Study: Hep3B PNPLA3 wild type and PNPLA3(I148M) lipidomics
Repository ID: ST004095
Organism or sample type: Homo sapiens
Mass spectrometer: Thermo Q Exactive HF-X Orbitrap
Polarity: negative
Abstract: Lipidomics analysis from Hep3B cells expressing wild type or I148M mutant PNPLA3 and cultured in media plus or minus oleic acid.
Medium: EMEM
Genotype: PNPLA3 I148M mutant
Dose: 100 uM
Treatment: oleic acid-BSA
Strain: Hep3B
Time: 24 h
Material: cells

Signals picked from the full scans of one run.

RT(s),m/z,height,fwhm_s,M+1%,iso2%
1005,873.6954,1.1e5,25,25,-
1005,1049.6378,6.1e4,14,-,-
1005,720.5892,5.1e4,17,-,-
1006,848.6856,9.9e4,17,-,-
1007,1182.8093,1.4e5,6,78,32
1007,758.6073,1.2e5,7,36,-
1007,1044.8571,4.1e4,36,-,-
1007,732.5916,4.0e4,5,-,-
1008,950.6913,1.1e5,5,57,-
1009,640.5803,1.2e5,6,51,32
1009,764.5866,4.9e4,4,-,-
1009,647.4658,4.4e4,60,-,-
1010,708.6073,5.4e4,7,-,-
1011,620.5986,3.2e5,6,49,-
1011,780.5819,2.0e5,6,35,-
1011,982.6539,6.5e4,17,-,-
1011,752.6414,4.6e4,5,-,-
1011,679.6081,4.1e4,4,-,-
1012,809.6391,9.2e4,8,66,-
1012,741.6522,9.0e4,8,-,-
1012,1427.8991,6.4e4,6,62,-
1012,788.6298,5.5e4,10,-,-
1012,1097.8599,4.1e4,36,-,-
1013,845.6028,3.9e4,23,-,-
1013,214.4943,4.5e4,5,-,-
1014,762.6004,2.3e5,16,-,-
1014,1084.7669,2.2e5,10,42,17
1014,1057.7482,9.2e4,7,73,-
1014,1262.7971,5.5e4,6,77,-
1014,764.6068,5.4e4,9,-,-
1014,796.6300,4.3e4,8,-,-
1014,1098.5835,4.0e4,5,-,-
1014,956.5912,4.0e4,6,50,-
1014,824.6197,3.8e4,8,-,-
1015,894.6205,3.5e5,6,58,14
1015,962.6076,1.3e5,6,55,-
1017,1083.7638,3.2e5,10,-,-
1017,748.6080,2.9e5,5,44,13
1017,680.6201,2.4e5,5,51,13
1017,706.6358,9.6e4,5,47,-
1017,843.5931,9.3e4,45,-,-
1017,774.6224,8.3e4,5,59,-
1017,1030.5958,5.0e4,8,66,-
1017,861.5931,3.8e4,31,-,-
1021,874.6335,1.6e5,6,61,-
1022,810.6830,1.3e5,6,50,-
1022,873.6768,7.4e4,5,55,46
1022,992.6635,4.9e4,5,61,-
1022,848.6596,4.3e4,4,-,-
1023,567.5361,5.1e4,93,-,-
1023,385.9387,4.6e4,31,-,-
1024,766.6178,1.8e5,7,40,-
1024,1479.8909,1.2e5,5,73,42
1024,698.6313,1.2e5,6,45,-
1024,658.4777,4.0e4,23,-,-
1025,646.6142,2.8e5,6,42,10
1025,520.9099,1.3e5,51,-,-
1025,771.6390,8.4e4,8,60,-
1025,1022.6858,6.8e4,9,-,-
1025,825.6868,5.9e4,13,61,-
1025,1365.8998,4.8e4,7,-,-
1025,953.6942,2.0e5,18,68,19
1025,806.5970,1.7e5,6,57,-
1025,778.6093,8.7e4,6,70,-
1025,720.5903,5.3e4,47,-,-
1025,1059.7639,4.8e4,14,-,-
1025,839.6193,4.1e4,28,-,-
1026,868.6055,2.9e5,6,58,20
1026,936.5929,1.3e5,6,46,-
1026,736.5841,7.6e4,9,-,-
1026,1021.6823,6.5e4,18,-,-
1026,1089.6693,3.9e4,13,70,-
1027,1224.8196,1.7e5,6,81,33
1027,1004.5800,4.6e4,6,-,-
1027,770.6076,4.1e4,12,-,-
1028,920.6760,4.6e4,23,72,-
1028,1060.7665,3.7e4,6,-,-
1029,249.0335,4.0e4,66,-,-
1030,1009.7481,2.6e5,6,63,23
1030,723.6254,7.3e4,5,54,-
1030,314.1122,5.0e4,108,-,-
1030,678.5485,4.6e4,36,-,-
1031,763.6022,1.0e5,8,29,-
1031,696.6075,7.7e4,5,61,43
1031,812.5854,5.0e4,66,-,-
1031,848.6932,4.5e4,11,-,-
1032,668.6205,2.4e5,5,49,12
1032,736.6126,1.8e5,5,61,-
1032,690.6406,5.3e4,7,-,-
1032,658.5906,4.0e4,4,-,-
1032,804.6318,3.7e4,5,-,-
1033,230.9859,3.9e4,35,-,-
1034,889.6745,9.8e4,29,-,-
1035,1035.7638,1.0e5,7,-,-
1035,872.6388,9.9e4,17,66,-
1035,918.6181,6.0e4,6,-,-
1035,1037.7700,4.4e4,6,-,-
1036,888.6701,1.7e5,28,-,-
1036,694.6345,1.6e5,6,50,-
1038,849.6619,9.8e4,14,-,-
1038,778.6377,8.0e4,14,-,-
1038,890.6680,7.1e4,27,-,-
1038,1675.3865,6.6e4,8,48,-
1038,1036.7677,6.5e4,8,-,-
1038,741.5690,4.2e4,140,-,-
1038,1063.6537,2.0e5,15,59,-
1038,1029.8674,1.5e5,10,39,-
1038,1001.8407,1.3e5,5,73,62
1038,820.6453,7.8e4,22,67,-
1038,1125.8498,7.0e4,6,95,-
1038,1193.6097,5.7e4,14,-,-
1038,922.6895,4.3e4,30,-,-
1038,1012.6483,4.1e4,18,-,-
1039,1059.8894,2.1e5,6,67,24
1039,876.6826,7.2e4,18,-,-
1039,1125.6231,6.6e4,13,62,-
1039,795.5886,4.9e4,73,-,-
1039,867.0871,4.4e4,12,-,-
1039,426.4035,3.6e4,22,-,-
1040,509.4938,2.7e5,111,-,-
1040,991.9022,1.8e5,7,81,33
1040,780.6342,1.3e5,4,-,-
1040,712.6465,9.4e4,5,-,-
1040,943.6531,8.2e4,11,71,-
1040,473.2825,5.9e4,22,-,-
1040,481.3322,5.8e4,18,-,-
1040,917.6499,5.4e4,14,-,-
1040,1674.3810,4.2e4,9,-,-
1040,891.6703,4.1e4,15,-,-
1040,850.6678,3.9e4,15,-,-
1041,1276.8123,1.8e5,5,69,36
1041,1131.6406,9.9e4,21,68,-
1041,1057.6355,7.3e4,14,63,-
1041,973.6710,5.8e4,17,72,-
1041,945.7276,5.2e4,16,-,-
1041,911.7054,4.9e4,14,-,-
1041,1267.6160,4.9e4,19,-,-
1041,1344.7973,4.3e4,6,73,-
1041,265.1479,4.2e4,48,-,-
1041,1008.8966,4.1e4,10,-,-
1041,1198.7957,4.1e4,4,-,-
1042,732.6129,2.4e5,5,51,-
1042,634.6145,1.3e5,6,-,-
1042,989.6500,1.1e5,16,54,-
1042,214.4919,7.4e4,19,-,-
1042,985.6366,4.6e4,15,-,-
1042,982.6722,4.2e4,18,-,-
1042,877.6844,4.1e4,9,-,-
1042,1011.6403,4.0e4,20,-,-
1043,670.5917,2.4e5,6,40,32
1043,697.6101,1.8e5,6,40,16
1043,1199.6276,6.3e4,18,83,-
1043,794.5960,4.9e4,4,-,-
1044,896.6755,1.4e5,24,64,32
1044,816.6085,4.0e4,58,-,-
1044,860.1446,3.8e4,14,-,-
1045,826.6335,1.6e5,9,55,-
1045,710.6290,1.0e5,4,56,-
1045,779.6212,5.0e4,4,-,-
1045,840.6497,4.3e4,5,-,-
1045,668.6200,1.1e5,4,37,-
1046,610.5614,3.9e4,73,-,-
1046,851.6638,3.9e4,7,-,-
1047,1378.1070,1.4e5,7,82,41
1047,870.7046,8.2e4,7,-,-
1047,1301.0943,4.5e4,8,-,-
1047,1327.1110,3.6e4,5,69,-
1048,510.4972,1.1e5,101,-,-
1048,1290.1526,6.8e4,5,72,35
1048,662.6100,4.4e4,4,-,-
1049,248.8862,3.6e4,23,-,-
1050,694.6351,1.1e5,5,70,-
1050,764.6061,4.9e4,15,62,-
1052,1039.9026,3.6e4,4,85,-
1053,241.9960,1.1e5,121,19,-
1053,668.6133,1.0e5,5,46,30
1053,792.6181,5.1e4,4,-,-
1053,1046.7730,4.0e4,6,-,-
1055,774.6222,7.0e4,7,72,-
1055,704.6569,6.1e4,10,65,-
1056,814.6348,3.1e5,6,56,18
1056,706.6358,1.1e5,5,50,-
1056,758.6085,8.1e4,6,48,-
1056,772.6442,3.9e4,10,-,-
1057,852.6485,1.1e5,6,47,-
1058,784.6229,2.0e5,7,50,-
1058,866.6649,1.2e5,31,58,21
1059,710.6223,2.8e5,6,67,39
1059,737.6417,2.0e5,6,57,21
1059,674.6454,1.0e5,6,51,-
1059,834.6282,9.7e4,6,63,-
1059,900.7203,4.3e4,6,-,-
1061,642.5962,5.5e4,5,-,-
1062,1006.7850,5.2e4,9,72,-
1062,669.6155,4.3e4,4,-,-
1062,773.6433,3.8e4,22,-,-
1064,682.6363,1.2e5,5,37,-
1064,750.6239,1.1e5,5,50,-
1064,1085.7788,9.1e4,8,70,33
1066,817.6508,6.2e4,6,55,-
1066,248.8868,3.9e4,21,-,-
1067,214.4956,4.3e4,16,-,-
1068,1011.7643,3.3e5,6,58,24
1068,1173.7532,4.5e4,5,-,-
1068,839.6185,4.2e4,29,61,-
1069,1105.7662,1.2e5,7,67,-
1069,786.6376,5.9e4,8,47,-
1070,236.9300,1.3e5,238,-,-
1071,854.6642,2.2e5,7,70,23
1071,524.5129,7.9e4,115,31,-
1071,780.6727,5.9e4,5,-,-
1071,792.6177,5.1e4,6,-,-
1071,294.1792,4.6e4,7,-,-
1072,204.9399,1.0e5,185,-,-
1072,668.6126,9.1e4,6,58,-
1072,214.4914,8.1e4,7,-,-
1072,781.6766,5.2e4,5,-,-
1072,249.0304,4.5e4,24,-,-
1072,941.6956,4.0e4,24,-,-
1073,202.9391,7.7e4,79,-,-
1074,884.7208,2.3e5,5,-,-
1075,873.7076,3.0e5,21,53,19
1075,682.6368,4.0e4,4,-,-
1075,1063.7956,3.8e4,4,76,-
1078,788.6392,1.0e5,6,49,-
1078,720.6516,9.6e4,11,54,-
1078,722.6665,7.3e4,5,-,-
1078,230.9313,7.0e4,120,-,-
1078,790.6556,4.6e4,5,67,-
1079,1044.8567,3.6e4,70,-,-
1080,843.5928,1.1e5,76,-,-
1080,861.5930,4.6e4,88,-,-
1081,523.5095,1.9e5,148,-,-
1081,802.6336,6.3e4,5,55,-
1082,762.6007,2.5e5,69,51,16
1082,234.9292,8.0e4,163,-,-
1082,812.5853,4.2e4,45,-,-
1082,249.0337,4.0e4,12,-,-
1083,896.6361,2.4e5,7,53,15
1083,964.6233,9.4e4,5,63,-
1083,1032.6108,5.3e4,5,62,-
1083,1017.8372,4.2e4,92,-,-
1084,860.5919,1.2e5,104,-,-
1084,206.9420,4.6e4,78,-,-
1084,203.9406,4.2e4,74,-,-
1085,1107.8894,3.6e4,8,89,-
1085,734.6678,3.6e4,5,-,-
1085,708.6518,8.0e4,6,-,-
1085,1039.9027,5.2e4,6,71,-
1085,248.8900,4.0e4,19,-,-
1088,666.6412,1.5e5,5,36,-
1088,719.5866,1.1e5,104,-,-
1088,734.6290,9.9e4,5,42,-
1088,737.5807,9.4e4,119,-,-
1089,696.6517,2.1e5,6,56,13
1089,764.6398,1.6e5,6,56,-
1092,1369.9174,1.8e5,10,78,42
1094,1419.9302,7.7e4,13,84,-
1095,778.6378,6.1e4,66,-,-
1096,859.5892,1.6e5,144,-,-
1097,697.4638,4.8e4,7,89,-
1098,776.6391,2.3e5,7,-,-
1098,720.5900,6.4e4,59,-,-
1098,698.6227,3.6e4,7,-,-
1099,1445.9462,1.6e5,12,92,-
1099,1417.9145,8.0e4,9,86,-
1100,696.6518,1.3e5,5,49,-
1100,764.6397,6.8e4,5,55,-
1102,942.7168,5.1e4,20,71,-
1102,248.8900,5.0e4,15,-,-
1103,1443.9292,1.3e5,8,90,-
1103,710.4713,8.5e4,5,75,-
1104,706.6724,2.1e5,6,46,-
1104,1065.8102,1.0e5,6,77,-
1104,774.6609,7.4e4,6,67,-
1105,1471.9616,1.6e5,17,84,-
1106,1511.9167,4.1e4,12,-,-
1107,1383.9329,5.3e4,9,86,51
1108,1039.7953,3.0e5,6,72,23
1108,842.6654,5.6e4,6,58,-
1108,955.7101,5.5e4,20,-,-
1109,710.6503,8.1e4,83,-,-
1109,249.0299,5.0e4,12,-,-
1109,820.7394,4.0e4,6,-,-
1109,210.8836,3.9e4,6,-,-
1110,537.5253,2.1e5,117,48,-
1110,747.6162,1.9e5,138,-,-
1110,738.5831,4.5e4,111,-,-
1110,1469.9445,9.9e4,8,98,-
1110,1450.9730,8.8e4,9,43,-
1110,723.9813,5.1e4,9,-,-
1111,889.7291,7.4e4,20,-,-
1111,874.6922,4.5e4,31,-,-
1113,723.4794,3.9e4,6,-,-
1114,748.6457,2.8e5,6,47,14
1114,1409.9484,1.3e5,9,83,41
1114,670.6282,4.6e4,5,-,-
1114,706.6725,3.8e4,10,-,-
1115,916.7024,8.0e4,20,-,-
1116,848.6749,5.8e4,28,-,-
1118,1371.9327,1.6e5,13,92,43
1118,712.6387,8.4e4,5,-,-
1119,790.6550,3.5e5,5,65,17
1119,739.6582,5.1e4,4,45,-
1119,1435.9653,1.0e5,11,95,48
1119,1012.8147,4.3e4,17,-,-
1120,1498.9806,3.8e4,13,-,-
1121,1419.9299,1.3e5,11,88,-
1121,736.5851,1.2e5,117,-,-
1121,698.4711,4.9e4,6,80,-
1121,248.8907,4.8e4,15,-,-
1121,917.7052,4.4e4,19,-,-
1123,551.5410,2.0e5,91,-,-
1123,1487.9172,4.9e4,9,85,-
1124,214.4958,5.4e4,23,-,-
1125,659.4541,3.9e4,18,-,-
1126,1011.8111,5.9e4,21,-,-
1127,711.4793,1.0e5,8,77,-
1127,846.7554,7.1e4,4,-,-
1127,839.6188,5.0e4,83,70,-
1127,1581.9207,4.8e4,9,110,-
1127,1495.9604,4.6e4,12,106,-
1127,595.5675,4.5e4,55,-,-
1128,1473.9772,2.9e5,15,92,-
1128,1445.9461,2.8e5,9,96,-
1128,552.5444,9.4e4,65,-,-
1128,1513.9326,8.9e4,10,81,52
1128,834.7566,7.2e4,5,-,-
1128,221.1544,5.4e4,67,-,-
1128,473.2826,8.0e4,52,-,-
1129,248.8864,5.6e4,8,-,-
1129,856.6811,4.4e4,7,-,-
1131,1385.9477,5.1e4,11,-,-
1132,1607.9359,5.0e4,10,-,-
1132,727.6000,4.6e4,93,-,-
1133,1471.9615,2.4e5,10,82,-
1133,1539.9479,7.3e4,10,85,-
1133,462.3226,4.0e4,62,-,-
1134,724.6839,5.0e4,6,-,-
1135,724.4874,7.7e4,10,81,-
1135,1608.9380,5.4e4,8,49,-
1135,694.6732,4.5e4,4,-,-
1136,735.5818,2.2e5,156,-,-
1136,1411.9645,1.8e5,10,-,-
1136,725.4909,4.2e4,8,-,-
1136,1541.9535,3.7e4,11,-,-
1137,249.0329,6.0e4,51,-,-
1137,967.8454,4.3e4,8,53,-
1138,1412.9682,1.3e5,10,58,-
1141,1497.9749,5.4e4,8,69,-
1142,1437.9803,2.1e5,8,83,40
1144,1373.9475,8.5e4,14,92,-
1144,846.7563,7.8e4,10,63,-
1144,1500.9947,3.8e4,22,-,-
1144,820.7411,5.7e4,5,-,-
1144,249.0363,5.5e4,10,-,-
1144,688.9574,3.9e4,44,49,-
1147,848.7716,3.2e5,5,57,15
1147,916.7595,5.3e4,4,59,-
1147,1489.9381,4.2e4,18,85,-
1148,565.5565,2.0e5,93,-,-
1149,1421.9462,9.8e4,13,87,-
1149,1499.9890,4.6e4,17,67,-
1150,748.6187,5.3e4,79,-,-
1150,874.7867,3.7e4,4,-,-
1150,1651.9252,3.7e4,7,97,-
1150,570.5178,3.6e4,35,-,-
1151,1447.9620,3.0e5,11,87,-
1151,1515.9475,8.5e4,12,116,47
1151,715.6131,8.0e4,114,-,-
1151,1583.9345,6.5e4,8,72,-
1151,712.4870,8.5e4,11,102,-
1153,725.4945,1.2e5,9,87,-
1153,597.5460,4.6e4,36,-,-
1153,647.5108,3.6e4,11,-,-
1154,1473.9767,3.1e5,11,95,93
1154,513.4514,8.6e4,70,-,-
1154,1611.9593,3.6e4,10,-,-
1155,500.4387,9.6e4,53,-,-
1155,244.9006,7.3e4,111,-,-
1155,1609.9514,6.5e4,10,-,-
1155,761.6054,3.8e4,41,-,-
1155,248.9843,3.8e4,11,-,-
1156,583.5302,2.2e5,90,47,-
1156,708.6881,1.1e5,4,-,-
1156,407.1688,9.9e4,26,-,-
1156,541.4834,9.6e4,44,-,-
1156,862.6844,6.5e4,5,83,-
1156,581.1383,4.6e4,43,-,-
1156,288.1399,4.3e4,58,-,-
1156,1677.9392,3.8e4,13,74,-
1156,482.3358,3.7e4,24,-,-
1157,1541.9638,9.8e4,10,88,48
1157,1294.1245,7.3e4,4,88,-
1157,569.5143,6.3e4,82,-,-
1158,1610.9530,5.1e4,10,-,-
1159,757.6468,4.6e4,19,-,-
1160,1413.9801,1.0e5,12,70,44
1161,248.9760,7.6e4,8,-,-
1161,273.9805,4.0e4,40,-,-
